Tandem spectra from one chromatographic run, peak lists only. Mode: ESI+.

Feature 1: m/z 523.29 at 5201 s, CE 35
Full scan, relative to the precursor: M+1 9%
peakList <- data.frame(mz = c(505.2828, 504.3482, 418.1664, 417.4187, 338.3805, 264.0561, 186.9495, 184.1902),
  intensity = c(100.0, 27.9, 5.5, 3.0, 10.2, 5.7, 3.3, 11.4))

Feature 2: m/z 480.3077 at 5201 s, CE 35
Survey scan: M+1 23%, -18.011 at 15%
peakList <- data.frame(mz = c(474.0872, 473.3994, 472.6575, 465.4939, 464.0280, 447.0927, 435.8202, 415.2165, 412.8309, 390.8042, 387.0425, 375.2924, 372.4314, 369.2892, 351.3073, 340.2545, 339.1906, 319.6762, 312.2188, 310.3194, 297.3615, 254.2173, 246.0990, 184.1492),
  intensity = c(11.0, 18.0, 38.7, 25.0, 100.0, 14.2, 17.0, 39.6, 6.7, 8.6, 53.8, 12.9, 3.2, 11.9, 24.0, 35.4, 11.7, 3.5, 7.2, 13.2, 17.7, 3.8, 5.7, 16.9))

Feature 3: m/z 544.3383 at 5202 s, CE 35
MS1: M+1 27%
peakList <- data.frame(mz = c(526.4142, 184.1170),
  intensity = c(100.0, 9.8))

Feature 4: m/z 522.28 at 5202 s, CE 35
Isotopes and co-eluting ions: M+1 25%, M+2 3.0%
peakList <- data.frame(mz = c(504.2960, 503.5722, 417.1135, 337.3400, 263.1814, 185.0796, 184.0243),
  intensity = c(100.0, 68.5, 9.8, 32.3, 5.6, 9.8, 26.4))

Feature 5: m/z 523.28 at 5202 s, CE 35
peakList <- data.frame(mz = c(505.2393, 504.4954, 418.1625, 338.3062, 264.3144, 185.2041, 184.0918),
  intensity = c(100.0, 51.9, 5.9, 16.0, 3.1, 4.7, 9.1))

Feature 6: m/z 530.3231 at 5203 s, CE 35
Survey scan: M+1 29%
peakList <- data.frame(mz = c(513.2885, 390.4700),
  intensity = c(6.4, 100.0))

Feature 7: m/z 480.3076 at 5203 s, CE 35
peakList <- data.frame(mz = c(465.2133, 464.2805, 447.2153, 340.3277, 317.2229, 222.0247, 197.1914),
  intensity = c(60.5, 83.5, 42.0, 100.0, 21.9, 89.8, 48.1))

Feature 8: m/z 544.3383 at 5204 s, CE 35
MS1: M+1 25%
peakList <- data.frame(mz = c(527.3973, 526.3970, 184.0500),
  intensity = c(50.6, 100.0, 19.6))

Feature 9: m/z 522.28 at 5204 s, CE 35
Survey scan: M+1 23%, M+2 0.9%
peakList <- data.frame(mz = c(504.3961, 503.5489, 417.1578, 337.3276, 263.2482, 185.0941, 184.0246),
  intensity = c(100.0, 58.3, 7.0, 26.2, 3.9, 6.5, 19.9))

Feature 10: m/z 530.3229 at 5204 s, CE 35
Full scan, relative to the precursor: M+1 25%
peakList <- data.frame(mz = c(513.2225, 390.4236, 389.4659),
  intensity = c(6.9, 100.0, 44.3))

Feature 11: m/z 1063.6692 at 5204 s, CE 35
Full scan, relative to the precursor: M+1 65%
peakList <- data.frame(mz = c(1005.5361, 975.6416, 728.6390, 727.3877, 648.5688, 623.4139, 559.7786, 558.0601, 545.3816, 544.5372, 527.5520, 526.5464, 521.3162, 520.2167, 503.5878),
  intensity = c(9.6, 7.4, 7.7, 11.1, 7.0, 9.2, 5.0, 4.0, 59.0, 100.0, 6.5, 14.7, 17.2, 57.4, 8.9))

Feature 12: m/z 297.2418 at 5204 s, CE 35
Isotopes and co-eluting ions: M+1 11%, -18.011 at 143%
peakList <- data.frame(mz = c(279.1375, 251.2141, 239.1053, 225.1767, 213.1758, 203.2470, 196.8930, 182.9939),
  intensity = c(100.0, 3.1, 18.3, 3.6, 4.0, 4.2, 7.1, 6.9))

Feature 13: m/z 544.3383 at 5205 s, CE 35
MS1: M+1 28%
peakList <- data.frame(mz = c(527.4110, 526.4242, 183.9707),
  intensity = c(37.9, 100.0, 16.2))

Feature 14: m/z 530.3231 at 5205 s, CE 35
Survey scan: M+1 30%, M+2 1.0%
peakList <- data.frame(mz = c(513.2582, 390.3302, 389.3798),
  intensity = c(6.6, 100.0, 34.4))

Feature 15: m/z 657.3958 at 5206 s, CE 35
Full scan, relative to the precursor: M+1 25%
peakList <- data.frame(mz = c(640.7824, 639.7386, 634.7869, 625.5494, 611.7920, 597.2071, 567.4350, 544.3741, 530.5096, 516.2986, 445.1591, 427.4212, 416.8563, 401.0872, 359.0435, 300.0471, 285.2423),
  intensity = c(8.4, 47.5, 8.6, 21.1, 19.9, 58.0, 62.2, 61.3, 100.0, 30.1, 95.4, 40.2, 12.5, 36.5, 28.1, 6.1, 7.6))

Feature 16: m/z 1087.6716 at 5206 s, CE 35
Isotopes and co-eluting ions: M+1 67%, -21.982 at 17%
peakList <- data.frame(mz = c(1069.3527, 647.3411, 558.4514, 544.4253, 526.4401),
  intensity = c(3.6, 8.4, 3.8, 100.0, 25.0))

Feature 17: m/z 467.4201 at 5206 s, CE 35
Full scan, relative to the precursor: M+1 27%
peakList <- data.frame(mz = c(408.4033, 362.2548),
  intensity = c(100.0, 6.6))

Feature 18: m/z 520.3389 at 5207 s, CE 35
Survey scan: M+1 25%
peakList <- data.frame(mz = c(502.4144, 184.0214),
  intensity = c(100.0, 77.5))

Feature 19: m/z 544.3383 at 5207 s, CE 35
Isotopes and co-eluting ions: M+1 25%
peakList <- data.frame(mz = c(527.5132, 526.4201, 184.0700),
  intensity = c(43.3, 100.0, 14.0))

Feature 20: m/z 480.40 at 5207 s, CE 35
peakList <- data.frame(mz = c(462.2694, 339.4094, 147.1396),
  intensity = c(13.3, 100.0, 3.3))

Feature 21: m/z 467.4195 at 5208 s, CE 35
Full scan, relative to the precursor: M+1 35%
peakList <- data.frame(mz = c(449.3006, 444.7575, 431.4798, 430.8222, 423.2086, 411.4558, 409.4648, 390.3827, 389.7486, 380.3902, 379.3507, 375.3038, 364.4387, 362.3014, 293.2772, 275.2703, 219.0843, 179.1809, 175.1003, 149.0783, 137.0847, 135.0107),
  intensity = c(25.9, 4.7, 4.5, 7.1, 8.9, 5.9, 21.2, 13.1, 3.7, 5.6, 9.1, 6.9, 28.8, 100.0, 64.7, 26.2, 4.1, 6.1, 9.1, 4.7, 9.3, 4.9))

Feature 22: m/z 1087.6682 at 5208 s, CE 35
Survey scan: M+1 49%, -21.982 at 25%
peakList <- data.frame(mz = c(647.2025, 558.7325, 558.0576, 544.4299, 526.3287),
  intensity = c(5.3, 8.4, 5.0, 100.0, 29.3))

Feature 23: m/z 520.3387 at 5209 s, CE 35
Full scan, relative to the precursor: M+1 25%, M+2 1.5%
peakList <- data.frame(mz = c(502.5198, 183.9668),
  intensity = c(100.0, 71.5))

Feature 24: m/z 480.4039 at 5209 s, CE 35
peakList <- data.frame(mz = c(462.3265, 339.3764, 241.1896, 165.0427),
  intensity = c(7.1, 100.0, 3.1, 3.9))

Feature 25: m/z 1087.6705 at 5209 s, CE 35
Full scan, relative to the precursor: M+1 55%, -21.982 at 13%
peakList <- data.frame(mz = c(754.7670, 647.4221, 558.6418, 544.4279, 526.3107, 340.2715),
  intensity = c(5.4, 11.9, 7.9, 100.0, 25.0, 3.2))

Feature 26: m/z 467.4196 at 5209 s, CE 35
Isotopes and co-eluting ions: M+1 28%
peakList <- data.frame(mz = c(408.4391, 362.2750, 310.2854),
  intensity = c(100.0, 3.8, 3.1))

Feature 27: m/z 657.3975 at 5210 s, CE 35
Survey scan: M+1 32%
peakList <- data.frame(mz = c(640.3803, 639.5555, 638.6609, 621.3765, 599.8560, 557.2851, 527.4129, 516.4990, 511.2728, 426.9332, 400.2087),
  intensity = c(8.9, 37.2, 30.8, 7.9, 16.5, 19.3, 100.0, 30.4, 13.2, 23.3, 38.5))

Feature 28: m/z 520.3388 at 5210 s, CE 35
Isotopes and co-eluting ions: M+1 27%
peakList <- data.frame(mz = c(502.4064, 183.9880),
  intensity = c(100.0, 73.4))

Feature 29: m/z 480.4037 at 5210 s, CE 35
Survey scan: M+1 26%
peakList <- data.frame(mz = c(462.4448, 435.0089, 339.3559, 323.2635, 319.2664, 295.2584, 283.2308, 266.9693, 251.1638, 226.8620),
  intensity = c(14.4, 5.8, 100.0, 3.0, 13.3, 6.9, 4.4, 3.1, 4.1, 6.6))

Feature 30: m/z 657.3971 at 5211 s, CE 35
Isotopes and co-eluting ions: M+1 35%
peakList <- data.frame(mz = c(648.4577, 640.7212, 639.4668, 638.5716, 625.2930, 615.3962, 599.4971, 597.3572, 577.1559, 570.6661, 544.5110, 533.3549, 529.1800, 457.3052, 453.2344, 435.3948, 426.3494, 402.4835, 328.9140, 277.0768, 251.3038),
  intensity = c(3.7, 60.2, 100.0, 65.0, 69.7, 4.9, 42.0, 6.1, 19.0, 27.0, 28.9, 4.1, 32.7, 8.2, 8.7, 6.3, 14.6, 30.2, 18.4, 12.7, 10.8))

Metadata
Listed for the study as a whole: food metagenome, blank sample
Mass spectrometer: LTQ-FT (Thermo Fisher Scientific)
Sample: food: Pork hum; organism: food metagenome
Title: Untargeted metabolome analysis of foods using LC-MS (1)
